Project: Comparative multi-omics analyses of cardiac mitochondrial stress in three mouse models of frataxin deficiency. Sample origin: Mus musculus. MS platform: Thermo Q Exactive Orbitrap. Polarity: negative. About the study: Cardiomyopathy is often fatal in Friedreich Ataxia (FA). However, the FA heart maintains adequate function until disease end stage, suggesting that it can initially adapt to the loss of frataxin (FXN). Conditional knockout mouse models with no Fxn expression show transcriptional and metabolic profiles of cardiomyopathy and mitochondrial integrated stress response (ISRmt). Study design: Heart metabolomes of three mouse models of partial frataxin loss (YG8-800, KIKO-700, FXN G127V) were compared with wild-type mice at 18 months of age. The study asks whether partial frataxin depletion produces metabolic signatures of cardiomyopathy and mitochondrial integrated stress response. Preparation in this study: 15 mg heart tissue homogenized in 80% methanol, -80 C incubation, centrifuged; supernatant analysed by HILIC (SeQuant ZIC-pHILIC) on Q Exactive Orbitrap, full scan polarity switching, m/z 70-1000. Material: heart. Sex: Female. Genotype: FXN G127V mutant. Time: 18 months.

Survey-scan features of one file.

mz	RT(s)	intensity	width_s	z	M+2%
184.938	340	1.3e4	8	-	-
149.989	341	6.1e4	42	-	-
151.021	341	1.4e4	21	-	-
237.098	341	1.3e4	21	-	-
356.965	342	2.8e4	30	-	-
210.008	342	1.4e4	12	-	-
447.034	342	1.3e4	22	-	-
128.040	344	1.9e4	40	-	-
100.012	344	1.7e4	10	-	-
187.015	344	1.3e4	14	-	-
168.005	345	1.6e5	5	-	-
124.007	345	1.0e5	5	-	-
167.021	345	9.1e4	5	-	-
112.023	345	2.1e4	7	-	-
309.101	346	1.9e4	10	-	-
305.054	346	1.4e4	8	-	-
285.026	346	1.3e4	12	-	-
186.113	348	2.7e4	14	-	-
340.987	348	2.2e4	27	-	-
194.050	348	2.0e4	14	-	-
268.140	348	1.6e4	12	-	-
83.014	348	1.3e4	21	-	-
138.031	349	4.4e4	31	-	-
150.948	349	1.9e4	44	-	-
202.051	349	1.7e4	17	-	-
198.041	349	1.4e4	14	-	-
332.074	349	1.4e4	9	-	-
176.039	350	6.5e4	14	-	-
146.028	350	3.4e4	16	-	-
284.030	350	1.5e4	26	-	-
174.023	350	1.4e4	9	-	-
138.039	350	1.3e4	10	-	-
112.055	351	2.0e4	23	-	-
338.998	351	1.8e4	32	-	-
119.039	351	1.8e4	104	-	-
208.119	351	1.7e4	12	-	-
234.976	351	1.3e4	20	-	-
154.026	353	4.3e4	157	-	-
154.037	353	1.7e4	18	-	-
301.056	353	1.5e4	9	-	-
168.989	353	1.5e4	8	-	-
109.000	354	3.9e4	23	-	-
150.003	354	1.8e4	55	-	-
125.900	354	1.8e4	16	-	-
109.009	354	1.6e4	29	-	-
213.067	354	1.6e4	49	-	-
194.988	354	1.5e4	31	-	-
126.970	354	1.4e4	40	-	-
189.040	354	1.3e4	13	-	-
128.030	355	1.9e4	148	-	-
184.038	355	1.7e4	15	-	-
128.031	355	1.4e4	12	-	-
168.836	357	1.7e4	20	-	-
186.041	357	1.4e4	26	-	-
190.072	358	3.1e4	17	-	-
183.041	358	1.4e4	33	-	-
120.066	358	1.4e4	23	-	-
106.041	358	1.3e4	9	-	-
148.023	358	1.3e4	13	-	-
127.034	359	1.3e4	21	-	-
148.061	360	1.2e5	28	-	-
144.103	360	7.4e4	14	-	-
125.900	360	2.0e4	14	-	-
158.118	360	1.9e4	14	-	-
159.041	360	1.3e4	25	-	-
199.134	360	1.3e4	14	-	-
174.019	362	1.4e4	19	-	-
269.212	362	1.4e4	35	-	-
173.118	362	1.4e4	54	-	-
172.134	362	1.4e4	9	-	-
483.055	363	2.5e4	17	-	-
149.946	363	2.4e4	160	-	-
177.048	363	2.1e4	32	-	-
243.074	363	2.0e4	9	-	-
216.124	363	1.8e4	11	-	-
345.030	363	1.6e4	10	-	-
347.047	363	1.5e4	11	-	-
180.034	364	6.5e4	14	-	-
301.021	364	5.2e4	14	-	-
264.145	364	3.0e4	18	-	-
385.074	364	2.8e4	15	-	-
244.059	364	2.5e4	14	-	-
328.040	364	2.4e4	14	-	-
407.055	364	2.0e4	14	-	-
383.024	364	1.9e4	14	-	-
279.055	364	1.6e4	11	-	-
401.051	366	3.7e4	14	-	-
147.946	366	1.4e4	32	-	-
100.012	366	1.3e4	22	-	-
151.008	366	1.3e4	10	-	-
407.068	367	5.2e4	15	-	-
200.056	367	5.1e4	16	-	-
289.068	367	5.1e4	15	-	-
487.131	367	3.3e4	11	-	-
204.124	367	1.9e4	9	-	-
108.020	367	1.7e4	20	-	-
209.057	367	1.4e4	18	-	-
198.077	367	1.4e4	24	-	-
179.014	367	1.3e4	35	-	-
378.061	368	3.8e4	13	-	-
177.047	368	1.7e4	16	-	-
193.050	368	1.7e4	29	-	-
141.092	368	1.5e4	55	-	-
166.994	368	1.4e4	51	-	-
149.989	369	5.6e4	31	-	-
299.161	369	4.1e4	15	-	-
456.072	369	2.0e4	9	-	-
306.040	369	1.2e4	8	-	-
228.051	371	5.6e4	18	-	-
147.066	371	4.0e4	37	-	-
206.046	371	1.7e4	26	-	-
253.093	372	1.5e4	23	-	-
234.976	372	1.5e4	13	-	-
263.117	373	4.3e4	14	-	-
195.087	373	4.3e4	15	-	-
128.040	373	1.9e4	11	-	-
106.041	373	1.2e4	11	-	-
215.994	373	1.2e4	9	-	-
145.025	374	2.5e4	16	-	-
96.987	374	2.3e4	196	-	-
177.023	374	2.2e4	14	-	-
219.014	374	1.9e4	92	-	-
305.099	374	1.8e4	13	-	-
265.114	374	1.6e4	9	-	-
138.039	374	1.6e4	29	-	-
76.012	374	1.5e4	8	-	-
110.044	374	1.3e4	10	-	-
213.124	376	1.0e5	14	-	-
245.078	376	4.7e4	15	-	-
273.145	376	2.7e4	14	-	-
231.077	376	2.6e4	9	-	-
119.031	376	1.7e4	41	-	-
308.073	377	2.8e4	10	-	-
125.900	377	2.3e4	13	-	-
142.996	377	1.4e4	16	-	-
131.054	377	1.3e4	14	-	-
186.041	377	1.3e4	8	-	-
281.054	378	3.0e4	11	-	-
277.043	381	2.8e4	17	-	-
135.026	381	2.1e4	12	-	-
220.009	382	1.1e5	17	-	-
202.108	382	4.0e4	14	-	-
194.987	382	3.3e4	19	-	-
173.005	382	1.9e4	14	-	-
117.997	382	1.8e4	9	-	-
197.045	382	1.5e4	117	-	-
302.066	382	1.5e4	23	-	-
293.052	383	8.3e4	12	-	-
171.008	383	6.3e4	14	-	-
136.028	383	4.6e4	14	-	-
194.049	383	3.6e4	13	-	-
274.993	383	2.8e4	15	-	-
375.055	383	2.5e4	9	-	-
381.027	383	2.2e4	13	-	-
157.013	383	2.1e4	17	-	-
125.900	383	1.6e4	9	-	-
457.027	383	1.4e4	10	-	-
168.005	383	1.4e4	13	-	-
192.990	385	1.2e5	17	-	-
299.037	385	9.7e4	14	-	-
293.020	385	6.1e4	14	-	-
146.908	385	4.9e4	28	-	-
135.895	385	3.4e4	27	-	-
109.000	385	3.3e4	22	-	-
202.029	385	2.6e4	20	-	-
397.005	385	2.5e4	14	-	-
232.999	385	1.8e4	6	-	-
155.874	385	1.7e4	8	-	-
136.991	385	1.3e4	15	-	-
375.023	386	7.0e4	14	-	-
321.019	386	4.0e4	15	-	-
190.072	386	3.6e4	15	-	-
183.007	386	2.8e4	14	-	-
148.906	386	2.4e4	26	-	-
177.048	386	2.2e4	26	-	-
128.040	386	1.9e4	17	-	-
109.034	386	1.6e4	90	-	-
151.021	386	1.6e4	15	-	-
359.046	387	4.3e4	17	-	-
109.008	387	4.0e4	105	-	-
173.057	387	1.3e4	28	-	-
98.967	388	1.0e5	21	-	-
136.891	388	9.0e4	27	-	-
237.008	388	1.8e4	17	-	-
132.900	388	1.7e4	14	-	-
107.956	388	1.6e4	37	-	-
181.050	388	1.3e4	57	-	-
100.961	390	5.9e4	36	-	-
149.010	390	2.9e4	185	-	-
210.044	390	2.3e4	10	-	-
76.012	390	1.5e4	6	-	-
112.048	390	1.4e4	36	-	-
256.996	391	3.5e4	78	-	-
125.900	391	2.6e4	9	-	-
177.048	391	2.1e4	23	-	-
338.998	391	2.0e4	41	-	-
132.868	392	3.0e4	18	-	-
150.003	392	1.8e4	27	-	-
128.040	392	1.8e4	38	-	-
204.970	392	1.6e4	26	-	-
